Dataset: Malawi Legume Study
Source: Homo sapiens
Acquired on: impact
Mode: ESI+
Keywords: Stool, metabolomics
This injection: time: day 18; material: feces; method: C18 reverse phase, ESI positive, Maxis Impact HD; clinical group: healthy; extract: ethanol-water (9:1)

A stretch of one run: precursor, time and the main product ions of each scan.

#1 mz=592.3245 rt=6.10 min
strong (>30%): 180.103 299.143 301.157
medium (5-30%): 181.105 211.126 273.163 300.144 302.159 303.173 304.172 305.185 343.168 344.175 345.180 466.231 592.327
weak (<5%): 162.098 589.240

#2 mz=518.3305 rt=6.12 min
strong (>30%): 104.109 184.076 459.248 515.328 518.326
medium (5-30%): 86.098 275.156 276.161 293.165 295.144 340.766 371.143 439.316 457.331 460.255 502.328 515.273 516.325

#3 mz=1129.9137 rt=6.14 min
strong (>30%): 359.298 753.610
medium (5-30%): 149.133 163.150 177.166 195.140 341.288 360.302 735.591 754.612
weak (<5%): 181.122 203.185 223.171 249.186 323.271 361.301 736.604 755.618

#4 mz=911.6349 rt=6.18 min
strong (>30%): 911.640
medium (5-30%): 104.106 117.097 181.030 196.105 289.138 449.203 749.499 847.253 869.731 907.193
weak (<5%): 304.002 438.175 583.351 619.307 679.271 850.052 908.720

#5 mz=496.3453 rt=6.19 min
strong (>30%): 184.075 496.345
medium (5-30%): 104.108
weak (<5%): 86.098 105.111 125.001 166.067 185.078 186.081 258.114 313.279 314.284 393.239 478.333 479.336

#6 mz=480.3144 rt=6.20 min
strong (>30%): 339.294
medium (5-30%): 142.939 157.974 163.004 210.909 229.137 267.882 291.229 309.304 328.303 337.109 339.216 340.281 340.337 419.263 434.238 462.298 477.273

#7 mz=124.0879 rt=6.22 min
strong (>30%): 124.089
weak (<5%): 83.060 84.059 107.062 116.975

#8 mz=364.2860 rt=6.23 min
strong (>30%): 364.285
medium (5-30%): 113.042 113.131 130.089 133.097 181.122 194.040 215.022 223.086 238.087 263.281 284.138 349.071
weak (<5%): 181.077 207.145 303.227 332.038 343.905

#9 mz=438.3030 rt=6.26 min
strong (>30%): 299.262 438.306
medium (5-30%): 135.059 139.032 147.112 155.014 170.032 179.047 266.287 289.219 290.927 379.334 380.250 381.168 395.242 418.741 421.296 422.265

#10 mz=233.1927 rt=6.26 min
strong (>30%): 233.191
medium (5-30%): 131.004 133.103 161.101 164.084 167.037 174.016 175.117 176.047 217.162

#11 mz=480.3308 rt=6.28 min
strong (>30%): 339.294
medium (5-30%): 95.085 121.101 123.120 220.942 297.069 309.300 334.156 337.110 337.248 340.295 409.711 419.328 441.375 459.206 460.342 462.297 463.297

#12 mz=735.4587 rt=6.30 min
strong (>30%): 735.458
medium (5-30%): 87.042 135.105 157.019 198.099 253.120 324.122 342.268 377.714 432.771 445.083 501.895 681.716 689.411 700.522 712.751 722.407 732.529

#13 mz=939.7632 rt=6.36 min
strong (>30%): 339.225 357.235 639.494 640.497
medium (5-30%): 321.214 340.229 345.241 358.233 375.248 641.501
weak (<5%): 341.228 343.220 346.248 376.252 639.374 642.483 643.498 645.493

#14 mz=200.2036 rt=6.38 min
strong (>30%): 200.205
medium (5-30%): 83.087 93.064 97.104 123.088 140.049 140.132 141.069 159.942

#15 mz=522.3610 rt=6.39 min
strong (>30%): 184.076 522.364
medium (5-30%): 104.107
weak (<5%): 86.097 106.053 125.002 185.079 258.117 337.277 341.320 388.193 430.224 474.532 504.345 519.329 520.303 520.381 520.796

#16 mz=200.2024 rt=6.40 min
strong (>30%): 200.206
medium (5-30%): 116.979 133.077 134.970 139.075 176.075 176.977

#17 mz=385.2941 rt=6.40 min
strong (>30%): 385.295
medium (5-30%): 82.946 118.027 121.102 133.101 142.931 161.124 177.166 187.166 240.959 286.222 296.172 340.235 340.699 358.243 375.265 383.182 383.354

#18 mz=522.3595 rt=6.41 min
strong (>30%): 184.075 522.362
medium (5-30%): 104.109 125.000
weak (<5%): 86.095 105.111 140.120 166.067 168.033 185.081 213.170 258.115 341.308 479.055 504.348 519.327 520.275 520.341

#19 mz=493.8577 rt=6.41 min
strong (>30%): 104.108 184.075
medium (5-30%): 124.999 126.033 163.131 258.117 337.289 378.996 460.282 478.333
weak (<5%): 86.096 104.081 105.083 117.092 184.980 219.078 239.235 353.312

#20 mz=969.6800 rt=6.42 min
strong (>30%): 969.679
medium (5-30%): 117.092 270.244 325.164 420.998 537.267 764.430 794.261 965.729 966.739
weak (<5%): 167.010 268.990 680.887 720.468 756.905 775.749 782.931 807.375

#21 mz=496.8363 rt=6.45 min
strong (>30%): 184.076
medium (5-30%): 86.099 104.108 106.051 125.001 233.175 244.215 313.278 353.309 478.337
weak (<5%): 88.040 105.114 155.085 156.016 223.100 274.901 360.234 481.298

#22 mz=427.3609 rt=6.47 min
strong (>30%): 165.091 178.024 184.077 194.945 205.106 268.949 280.190 291.205 355.214 356.224 357.172 375.243 385.292 390.278 393.338
medium (5-30%): 81.071 192.933 409.311

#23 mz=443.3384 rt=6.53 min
strong (>30%): 443.341
medium (5-30%): 111.080 159.120 165.091 247.203 423.367 441.374
weak (<5%): 107.088 123.117 136.080 149.130 161.096 166.097 175.151 217.199 221.187 373.978 405.347

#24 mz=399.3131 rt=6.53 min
strong (>30%): 399.311
medium (5-30%): 133.106 159.077 166.927 199.079 290.165 397.771
weak (<5%): 141.052 155.151 178.134 219.093 287.187 296.300 303.943 307.170 328.216 338.129 343.214

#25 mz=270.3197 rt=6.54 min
strong (>30%): 270.320
medium (5-30%): 80.948 101.026 109.101 115.078 116.940 148.086 169.073 199.170 225.225 230.125 230.142 233.072 241.191 247.092 251.139 255.251
weak (<5%): 135.002

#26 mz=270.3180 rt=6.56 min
strong (>30%): 270.319
medium (5-30%): 90.980 97.102 99.047 123.115 127.149 133.097 135.005 141.128 164.917 170.970 191.118 203.050 226.258 230.153 236.071 253.188 260.244

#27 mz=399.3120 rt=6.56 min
strong (>30%): 399.314
medium (5-30%): 133.974 149.133
weak (<5%): 96.087 123.040 149.098 152.023 249.047 266.289 296.299 299.108 301.067 345.278 356.221 371.135 376.999 397.197 397.334

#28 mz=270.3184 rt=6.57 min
strong (>30%): 270.319
medium (5-30%): 95.058 231.130
weak (<5%): 99.119 145.052 148.084 158.086 191.109 195.106 196.091 197.058 211.085 230.133 233.075 243.067 246.994 267.827

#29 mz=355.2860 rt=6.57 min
strong (>30%): 355.289
medium (5-30%): 99.045 139.114 147.123 220.940 225.131 230.144 263.243 338.346 343.793
weak (<5%): 90.978 119.071 121.105 132.990 309.065 331.309 353.180 353.308

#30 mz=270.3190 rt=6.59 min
strong (>30%): 270.319
medium (5-30%): 216.098 230.149 268.060
weak (<5%): 93.071 135.007 139.077 148.091 185.091 230.127 233.081 235.871 254.243 255.212

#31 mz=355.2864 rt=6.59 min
strong (>30%): 355.286
medium (5-30%): 111.083 199.863 313.293
weak (<5%): 125.011 145.103 163.075 169.072 191.182 235.097 238.948 241.139 273.192 288.927 317.211 331.325 336.244 353.188

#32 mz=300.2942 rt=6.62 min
strong (>30%): 300.294
medium (5-30%): 109.098 172.033 263.241 282.282 283.261
weak (<5%): 83.087 85.102 86.107 112.085 135.004 170.019 179.976 201.080 221.224 240.238 244.138 281.259

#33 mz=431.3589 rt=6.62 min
strong (>30%): 151.077 431.360
medium (5-30%): 83.087 90.978 95.088 111.117 151.008 152.078 163.079 191.113 205.126 221.120 231.140 281.265
weak (<5%): 130.053 131.085 230.993 429.279

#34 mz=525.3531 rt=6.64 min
strong (>30%): 525.356
medium (5-30%): 77.059 104.113 117.094 137.096 145.129 184.075 186.132 234.940 329.208 341.085 341.303 342.301 508.303 509.408 509.437 522.358 523.360

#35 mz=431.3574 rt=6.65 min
strong (>30%): 151.076 431.356
medium (5-30%): 97.101 123.080 152.081 203.113 221.109 267.124 298.144 337.218 338.219 341.255 355.219 363.948 379.177 380.102 429.238 429.296

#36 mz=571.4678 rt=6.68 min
strong (>30%): 89.061 133.086 371.229
medium (5-30%): 117.093 134.088 275.871 329.089 371.159 372.234 373.233 394.228 413.321 435.291 489.343 553.432 553.494 554.444 571.475

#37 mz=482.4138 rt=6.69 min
strong (>30%): 283.180
medium (5-30%): 89.059 104.111 133.084 184.076 194.938 284.182 299.257 308.291 337.076 338.118 339.290 341.296 350.940 439.354 465.397 466.393 480.349

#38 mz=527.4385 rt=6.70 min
strong (>30%): 89.061 133.086 327.202 525.861
medium (5-30%): 98.977 228.979 232.907 341.314 342.311 347.189 352.289 354.309 422.291 509.405 510.403 525.298 525.374 527.433

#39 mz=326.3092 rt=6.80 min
strong (>30%): 326.309
medium (5-30%): 94.043 99.990 139.080 153.132 161.088 174.962 195.959 197.083 307.273 308.302 309.266
weak (<5%): 265.257 266.261 285.184 309.223 315.115 324.204

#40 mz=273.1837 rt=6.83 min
strong (>30%): 273.183
medium (5-30%): 90.062 109.103 140.063 148.086 163.075 185.143 202.014 229.219 230.017 230.141 230.195 230.221 233.114 249.236 255.155 262.128 271.244

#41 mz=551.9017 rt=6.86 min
strong (>30%): 117.093 120.995 158.044 175.142 176.135 244.172 381.286 445.835 549.338
medium (5-30%): 140.056 233.172 323.228 370.943 447.172 449.732 512.191 516.319 543.882

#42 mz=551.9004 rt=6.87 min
strong (>30%): 100.083 115.076 161.134 189.161 203.132 206.130 215.142 244.178 316.312 345.164 369.351 411.396 418.287 505.335 513.765 520.255 533.282 549.341

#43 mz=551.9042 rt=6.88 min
strong (>30%): 87.049 117.092 135.122 159.141 184.074 186.123 233.179 255.117 267.267 273.699 352.716 389.256 404.883 425.121 465.263 481.370 532.393 550.291

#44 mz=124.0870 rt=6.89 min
strong (>30%): 124.089
weak (<5%): 83.061 115.970

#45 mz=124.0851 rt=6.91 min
strong (>30%): 124.088
weak (<5%): 79.052 84.046 99.922 99.945

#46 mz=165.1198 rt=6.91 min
strong (>30%): 124.088
medium (5-30%): 83.060 107.062 119.975 123.910 125.095

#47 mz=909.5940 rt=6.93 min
strong (>30%): 909.588
medium (5-30%): 101.062 161.138 173.026 181.087 187.064 198.962 253.151 387.981 426.234 480.989 749.150 763.493 813.167 863.574 864.566 905.601 906.680

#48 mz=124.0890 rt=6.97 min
strong (>30%): 124.088
weak (<5%): 83.062 97.105 106.063 107.058

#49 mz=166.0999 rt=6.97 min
strong (>30%): 124.089 166.097
medium (5-30%): 84.961 107.058 124.056 125.073 126.993 144.985 148.099 149.111

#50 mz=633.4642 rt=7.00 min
strong (>30%): 633.465
medium (5-30%): 129.032 217.076 226.961 382.800 492.487 495.485 613.442 631.405
weak (<5%): 113.004 222.975 233.068 283.112 315.145 422.089 441.252 507.334 615.291

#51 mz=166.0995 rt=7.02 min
strong (>30%): 124.088 166.099
medium (5-30%): 84.959 125.094
weak (<5%): 83.059 85.042 110.062 140.942 148.952 149.074

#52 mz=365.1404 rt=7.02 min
strong (>30%): 365.140
medium (5-30%): 187.124 195.126 362.654 363.016 363.195 363.289
weak (<5%): 80.949 162.972 182.977 323.261 331.709 363.166

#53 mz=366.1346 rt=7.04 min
strong (>30%): 87.035 123.114 162.996 177.100 197.028 224.184 236.735 262.976 280.889 287.141 299.144 340.184 349.336

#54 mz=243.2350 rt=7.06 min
strong (>30%): 243.234
medium (5-30%): 83.087 85.105 89.058 99.117 125.133 139.117 162.103 167.148 168.154 173.161 177.018 187.172 194.968 200.112 205.175 227.102 241.220

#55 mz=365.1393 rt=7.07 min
strong (>30%): 365.139
medium (5-30%): 89.060 158.963 203.106 204.151 226.951 363.288
weak (<5%): 113.064 155.111 299.189 317.201 321.137 322.166 348.240 363.093 363.161

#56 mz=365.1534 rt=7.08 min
strong (>30%): 136.083 163.075 167.030 203.056 222.043 224.139 245.101 292.180 305.148 305.247 317.198 345.154 363.168

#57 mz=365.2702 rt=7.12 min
strong (>30%): 151.093 365.273
medium (5-30%): 84.082 103.081 124.050 152.087 161.075 177.099 195.122 209.078 237.113 251.039 251.091 266.255 337.209 346.090 347.210 363.280

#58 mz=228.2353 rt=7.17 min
strong (>30%): 228.234
medium (5-30%): 90.979 131.000 155.071 174.104
weak (<5%): 97.094 158.968 205.019 211.230

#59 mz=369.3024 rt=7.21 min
strong (>30%): 369.307
medium (5-30%): 109.062 123.044 123.120 191.090 205.145 254.894 255.110 293.222 309.207 349.198 367.180 367.288
weak (<5%): 80.947 183.067 237.115

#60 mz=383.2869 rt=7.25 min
strong (>30%): 383.281
medium (5-30%): 79.056 115.042 132.977 158.088 171.078 187.055 188.075 196.986 197.035 212.105 267.124 323.119 338.213 366.683 381.143 381.188 381.219
